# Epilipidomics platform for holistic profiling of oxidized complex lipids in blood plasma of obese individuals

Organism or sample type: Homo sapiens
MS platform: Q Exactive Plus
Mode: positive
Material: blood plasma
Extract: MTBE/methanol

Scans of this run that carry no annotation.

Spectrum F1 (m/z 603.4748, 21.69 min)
(57.0707,64.0)
(69.0707,100.0)
(72.0815,56.4)
(81.0705,46.5)
(95.0859,70.5)
(149.0326,35.4)

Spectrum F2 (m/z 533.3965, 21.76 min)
(55.0188,2.8)
(55.9753,1.6)
(57.0708,13.8)
(58.0742,3.4)
(71.0863,6.2)
(73.0294,2.1)
(83.0865,1.6)
(85.1017,4.7)
(89.0054,1.9)
(90.0100,1.8)
(95.0861,1.6)
(107.0495,100.0)
(108.0528,46.5)
(109.0550,5.0)
(121.0653,2.6)
(149.0598,33.2)
(150.0630,19.5)
(151.0652,4.4)
(163.1114,9.1)
(164.0417,1.8)
(164.1149,8.0)
(165.1183,2.1)
(233.7580,1.6)
(338.8730,1.6)
(350.8533,1.6)
(388.6764,1.8)

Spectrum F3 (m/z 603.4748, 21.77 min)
(55.0551,100.0)
(62.0729,46.8)
(67.0550,61.7)
(69.0707,85.6)
(81.0703,65.4)
(83.0864,77.7)
(95.0859,63.9)
(105.0328,42.5)
(109.1017,83.2)
(114.0903,42.7)
(211.7889,43.6)

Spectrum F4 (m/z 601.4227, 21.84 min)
(69.0709,58.1)
(73.0596,38.9)
(81.0705,47.1)
(88.8994,39.2)
(89.0603,100.0)
(107.0099,38.3)
(576.1662,46.0)

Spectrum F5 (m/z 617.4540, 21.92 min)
(58.0366,38.0)
(59.0497,37.7)
(67.0944,42.7)
(86.0969,100.0)
(100.0718,44.6)
(158.8393,37.2)
(213.0896,35.1)
(290.1932,39.2)

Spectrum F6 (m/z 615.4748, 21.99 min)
(57.0708,66.8)
(67.0549,52.4)
(69.0710,41.1)
(84.9119,54.2)
(89.0603,100.0)
(95.0858,50.3)
(96.0892,33.3)
(116.9997,43.2)
(119.9097,40.4)
(156.1794,37.8)
(238.0835,34.9)
(247.1291,49.0)
(282.8820,44.8)
(390.9245,34.9)

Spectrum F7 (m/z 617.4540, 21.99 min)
(57.0707,66.5)
(67.0553,46.5)
(67.0658,40.9)
(71.0863,75.9)
(83.0861,64.8)
(86.0970,77.4)
(95.0861,86.2)
(107.0855,43.8)
(147.1164,38.0)
(295.1305,40.8)
(313.2730,86.9)
(339.2885,100.0)
(409.7951,45.5)

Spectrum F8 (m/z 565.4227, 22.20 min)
(57.0708,100.0)
(71.0864,87.3)
(81.0705,58.8)
(83.0860,54.8)
(85.1018,53.8)
(95.0859,79.4)
(141.1025,33.3)
(282.2785,94.6)
(310.3101,97.5)
(334.2135,36.4)
(391.4263,39.6)

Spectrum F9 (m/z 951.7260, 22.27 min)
(81.0707,100.0)
(83.0333,37.6)
(86.0970,61.8)
(95.0856,45.5)
(104.1073,53.2)
(109.1016,68.4)
(117.0641,33.7)
(170.8062,44.0)
(223.9283,37.6)
(227.1992,38.2)
(255.2344,43.5)
(283.2613,53.6)
(398.7553,44.3)
(775.4538,50.4)
(923.6937,48.3)

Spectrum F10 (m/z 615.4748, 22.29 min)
(64.9501,42.9)
(76.0118,43.8)
(84.9116,72.2)
(89.0602,100.0)
(216.2604,47.1)
(328.9820,49.8)
(341.2650,52.4)
(399.0691,51.9)
(605.6461,52.5)

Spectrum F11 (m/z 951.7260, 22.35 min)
(67.0550,100.0)
(81.0704,64.7)
(93.0699,45.9)
(95.0857,76.9)
(109.1017,79.8)
(157.9052,41.9)
(161.8438,42.9)
(183.0357,47.1)
(227.2001,76.1)
(349.1988,56.5)
(810.1250,48.8)

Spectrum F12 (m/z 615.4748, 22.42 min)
(62.9603,79.5)
(89.0603,100.0)
(114.9383,90.9)
(313.9065,87.3)
(322.7251,96.1)
(335.1526,90.9)
(496.4370,90.8)

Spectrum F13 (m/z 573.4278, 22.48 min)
(104.9410,91.7)
(308.3021,91.8)
(447.1075,100.0)
(466.1928,96.2)

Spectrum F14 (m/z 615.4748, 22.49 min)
(61.9829,69.7)
(63.0886,73.5)
(69.9256,68.2)
(78.9892,84.7)
(84.9120,78.1)
(95.0857,100.0)
(183.7873,78.3)
(256.2038,86.7)
(259.0843,86.6)

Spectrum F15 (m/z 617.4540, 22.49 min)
(68.9414,31.4)
(86.0968,100.0)
(95.0862,36.0)
(104.1078,39.2)
(149.8398,36.3)
(290.1855,34.3)
(295.1405,29.1)
(315.0323,31.0)

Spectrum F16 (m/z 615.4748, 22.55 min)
(89.0605,100.0)
(116.1578,48.9)
(341.3832,53.9)
(353.1627,63.5)
(358.6915,56.8)
(443.1714,55.2)

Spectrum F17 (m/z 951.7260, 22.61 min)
(67.0552,58.8)
(67.9575,39.8)
(71.0863,56.2)
(73.9909,46.5)
(79.8988,42.3)
(81.0705,100.0)
(95.0859,58.0)
(109.1017,67.4)
(187.9683,41.4)
(210.0108,42.4)
(623.0063,58.1)
(871.3331,46.2)
(883.7932,61.6)
(944.0523,66.0)

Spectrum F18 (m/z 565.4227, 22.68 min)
(57.0707,100.0)
(57.9620,31.6)
(71.0863,57.2)
(74.9101,33.2)
(89.0604,41.8)
(95.0005,39.1)
(95.0863,81.6)
(187.8775,31.6)
(266.2490,36.0)
(282.2765,48.3)
(310.3106,79.9)

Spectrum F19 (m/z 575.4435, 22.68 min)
(69.0704,100.0)
(82.9420,83.6)
(184.0633,73.5)
(212.9301,82.8)
(214.2458,94.7)
(311.0673,95.1)
(516.3102,89.3)

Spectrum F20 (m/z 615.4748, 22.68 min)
(89.0603,100.0)
(203.2576,40.6)
(319.1233,43.0)

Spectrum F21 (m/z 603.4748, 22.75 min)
(55.0553,59.2)
(57.0709,53.0)
(65.9177,33.8)
(67.0549,70.8)
(69.0705,77.1)
(79.0548,37.3)
(81.0707,60.4)
(83.0862,100.0)
(93.0705,41.9)
(95.0857,53.3)
(97.1017,61.5)
(109.1012,54.5)
(121.1020,34.9)
(208.0721,32.8)
(441.4690,33.8)

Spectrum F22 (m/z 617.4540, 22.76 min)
(51.9963,37.7)
(79.8698,30.2)
(86.0966,60.9)
(89.0602,38.6)
(216.0119,36.0)
(250.2528,100.0)
(251.2547,63.6)
(541.4232,34.1)
(565.0321,36.0)
(596.0242,38.5)

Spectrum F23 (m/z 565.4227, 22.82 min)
(57.0708,92.8)
(81.0708,62.1)
(95.0857,91.7)
(126.1014,52.3)
(282.2768,100.0)
(310.3094,96.3)
(393.8868,47.3)

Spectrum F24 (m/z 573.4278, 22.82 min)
(69.0708,5.6)
(71.4530,100.0)
(82.4231,5.2)
(97.7022,11.6)
(97.7083,17.8)
(102.5009,5.4)
(167.3810,6.7)
(204.6968,6.1)
(568.9569,6.1)

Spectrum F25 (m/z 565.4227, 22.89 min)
(57.0707,97.5)
(69.0706,98.9)
(81.0704,57.2)
(95.0857,50.4)
(124.8480,51.5)
(155.1051,37.6)
(161.0540,39.8)
(282.2790,100.0)
(310.3110,72.3)
(317.8284,42.7)
(490.7689,39.3)
(522.9072,39.1)

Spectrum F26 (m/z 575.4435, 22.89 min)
(59.0758,51.2)
(69.0709,80.6)
(81.0703,71.1)
(83.0864,64.5)
(97.1015,100.0)
(98.9847,72.5)

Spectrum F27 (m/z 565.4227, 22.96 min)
(57.0709,93.8)
(71.0862,80.4)
(95.0858,68.1)
(282.2791,100.0)
(310.3122,72.7)
(343.7104,42.5)
(351.2267,40.5)
(375.7448,51.2)
(501.4270,47.5)
(549.5439,46.9)

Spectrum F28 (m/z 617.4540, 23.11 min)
(67.0550,75.5)
(95.0863,100.0)
(121.0864,78.0)
(202.9757,74.3)
(262.2511,95.8)
(263.2568,99.2)
(267.8272,74.7)
(369.3114,76.6)
(398.2468,80.5)

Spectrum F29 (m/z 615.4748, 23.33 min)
(57.0707,65.2)
(67.0550,49.6)
(89.0604,100.0)
(95.0857,51.1)
(119.1428,38.1)
(411.3830,44.3)

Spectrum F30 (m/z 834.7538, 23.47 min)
(67.0551,41.6)
(71.0862,61.2)
(77.0432,31.0)
(79.0549,32.9)
(81.0706,100.0)
(83.0861,52.1)
(85.1019,38.5)
(91.0578,96.7)
(95.0862,82.1)
(109.1018,41.4)
(167.0551,51.4)
(184.0727,56.5)
(225.0421,43.2)
(299.0586,54.5)
(318.3403,32.4)
(583.1389,36.3)
(774.6403,42.8)
